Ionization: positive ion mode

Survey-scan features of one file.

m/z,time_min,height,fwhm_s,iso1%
169.046,10.73,4.5e3,20,-
165.046,10.73,3.1e3,8,-
208.943,10.74,1.7e4,16,13
191.939,10.74,4.3e3,58,-
338.901,10.75,3.1e3,18,-
298.038,10.75,2.6e3,8,-
257.979,10.77,4.4e3,11,-
215.927,10.78,3.6e3,3,-
175.533,10.79,2.9e3,3,-
302.926,10.79,4.7e3,30,-
243.922,10.80,3.5e3,31,-
231.898,10.81,3.8e3,2,-
298.045,10.82,2.8e3,4,-
252.968,10.82,2.7e3,4,-
407.830,10.82,2.6e3,21,-
199.976,10.82,3.5e3,17,-
321.898,10.83,3.1e3,42,-
259.895,10.83,1.3e4,27,-
246.861,10.83,5.3e3,18,-
231.898,10.84,4.0e3,2,-
320.829,10.84,3.3e3,25,-
175.535,10.85,2.8e3,14,-
277.860,10.85,3.4e3,3,-
145.955,10.85,3.2e3,26,-
285.892,10.85,3.0e3,7,-
277.863,10.86,3.5e3,3,-
246.864,10.87,5.3e3,4,-
298.044,10.87,3.2e3,3,-
318.898,10.88,6.5e3,23,-
334.870,10.88,5.2e3,19,-
261.895,10.88,4.0e3,2,-
166.470,10.88,2.9e3,20,-
152.995,10.88,4.8e3,34,-
234.946,10.88,4.5e3,2,-
195.960,10.90,4.0e3,9,-
285.895,10.90,2.9e3,2,-
155.991,10.91,5.7e3,21,-
218.974,10.92,6.2e3,17,-
323.878,10.92,3.5e3,31,-
285.892,10.93,2.8e3,9,-
234.949,10.94,4.3e3,2,-
257.975,10.95,3.7e3,2,-
336.909,10.96,5.7e3,30,-
190.966,10.96,3.1e3,28,-
236.073,10.96,9.4e3,6,-
142.963,10.98,7.5e3,2,-
298.040,10.98,3.0e3,12,-
198.941,11.00,1.5e4,1,-
188.920,11.00,1.1e4,2,-
100.113,11.00,8.1e3,2,-
280.099,11.00,7.9e3,3,-
77.038,11.00,7.2e3,1,-
307.904,11.01,3.9e3,74,-
352.880,11.01,3.0e3,21,-
217.994,11.01,3.6e3,17,-
112.956,11.02,5.0e3,19,-
142.972,11.02,7.5e3,3,-
219.899,11.02,4.9e3,4,-
279.910,11.02,3.3e3,10,-
274.958,11.02,2.7e3,5,-
295.880,11.03,3.2e3,33,-
279.907,11.05,3.6e3,6,-
257.979,11.05,4.1e3,6,-
217.994,11.06,3.6e3,3,-
142.963,11.07,8.0e3,2,-
305.899,11.08,7.4e3,32,-
111.983,11.08,7.1e3,3,-
236.942,11.08,5.3e3,3,-
219.896,11.09,4.6e3,10,-
236.939,11.09,5.2e3,4,-
257.979,11.09,5.0e3,3,-
236.936,11.15,5.0e3,2,-
278.935,11.15,3.6e3,42,-
155.980,11.16,4.3e3,5,-
195.959,11.18,6.6e3,18,-
234.946,11.18,3.0e3,3,-
325.915,11.19,3.9e3,22,-
274.958,11.19,2.8e3,7,-
165.047,11.19,2.7e3,16,-
216.083,11.19,2.8e3,6,-
355.040,11.20,2.9e3,24,-
272.933,11.20,2.6e3,14,-
236.939,11.21,5.6e3,7,-
155.977,11.23,3.9e3,20,-
278.932,11.24,3.4e3,4,-
111.983,11.25,4.1e3,2,-
257.979,11.26,6.4e3,4,-
279.907,11.26,4.5e3,16,-
217.994,11.27,3.2e3,3,-
257.975,11.27,6.2e3,1,-
236.939,11.30,4.7e3,5,-
219.005,11.32,5.8e3,18,-
254.997,11.32,5.3e3,23,-
217.997,11.35,3.0e3,10,-
112.956,11.36,3.0e3,7,-
254.997,11.36,5.1e3,9,-
274.961,11.37,3.3e3,3,-
220.023,11.37,8.0e3,27,-
357.077,11.41,3.0e3,5,-
216.089,11.42,2.6e3,3,-
155.974,11.43,3.3e3,2,-
236.939,11.44,4.4e3,3,-
248.900,11.44,3.6e3,26,-
220.166,11.45,2.8e3,3,17
126.956,11.45,2.7e3,3,-
257.975,11.46,7.9e3,8,-
217.994,11.46,2.6e3,2,-
231.904,11.47,2.9e3,4,-
88.952,11.50,1.9e4,1,-
77.039,11.50,1.3e4,1,-
188.920,11.50,1.2e4,2,-
231.909,11.50,8.3e3,2,-
368.847,11.50,5.6e3,1,-
100.110,11.50,4.2e3,2,-
187.928,11.50,4.1e3,2,-
427.999,11.50,3.3e3,3,-
135.119,11.50,2.7e3,2,-
220.169,11.51,3.1e3,3,-
239.966,11.51,3.0e3,8,-
219.899,11.52,2.7e3,3,-
216.086,11.52,3.0e3,4,-
218.000,11.53,3.0e3,6,-
257.979,11.53,8.9e3,17,-
155.980,11.55,3.0e3,7,-
239.966,11.56,3.1e3,3,-
274.961,11.57,3.6e3,6,-
220.169,11.57,3.3e3,3,-
255.945,11.59,8.8e3,6,-
231.904,11.59,3.3e3,4,-
165.044,11.59,3.0e3,3,-
219.008,11.60,4.5e3,3,-
274.961,11.62,3.6e3,3,-
155.976,11.62,2.8e3,11,-
220.166,11.62,3.1e3,3,-
272.933,11.66,3.5e3,25,-
357.079,11.66,3.5e3,18,-
255.942,11.67,8.8e3,6,-
219.005,11.67,4.5e3,5,-
278.935,11.67,3.2e3,16,-
220.169,11.67,3.1e3,3,-
216.086,11.69,2.9e3,2,-
239.966,11.72,3.0e3,2,-
255.945,11.74,9.1e3,5,-
257.975,11.74,1.0e4,4,-
216.083,11.74,2.6e3,2,-
231.907,11.76,3.4e3,7,-
220.169,11.77,3.3e3,5,-
274.961,11.78,3.9e3,7,-
357.081,11.78,3.4e3,5,-
216.089,11.78,2.9e3,2,-
236.942,11.81,3.8e3,7,-
112.006,11.81,2.8e3,12,-
219.005,11.82,4.3e3,10,-
216.086,11.82,2.9e3,4,-
239.966,11.82,2.7e3,3,-
255.942,11.83,8.3e3,4,-
216.089,11.84,2.9e3,2,-
274.965,11.85,4.0e3,3,-
255.945,11.87,8.1e3,3,-
231.904,11.87,3.5e3,4,-
263.928,11.87,2.7e3,7,-
220.166,11.89,3.2e3,2,18
272.936,11.89,3.0e3,5,-
257.979,11.91,1.1e4,6,-
241.995,11.92,2.7e3,3,-
271.916,11.93,5.7e3,3,-
278.935,11.93,3.0e3,4,-
231.907,11.95,3.5e3,3,-
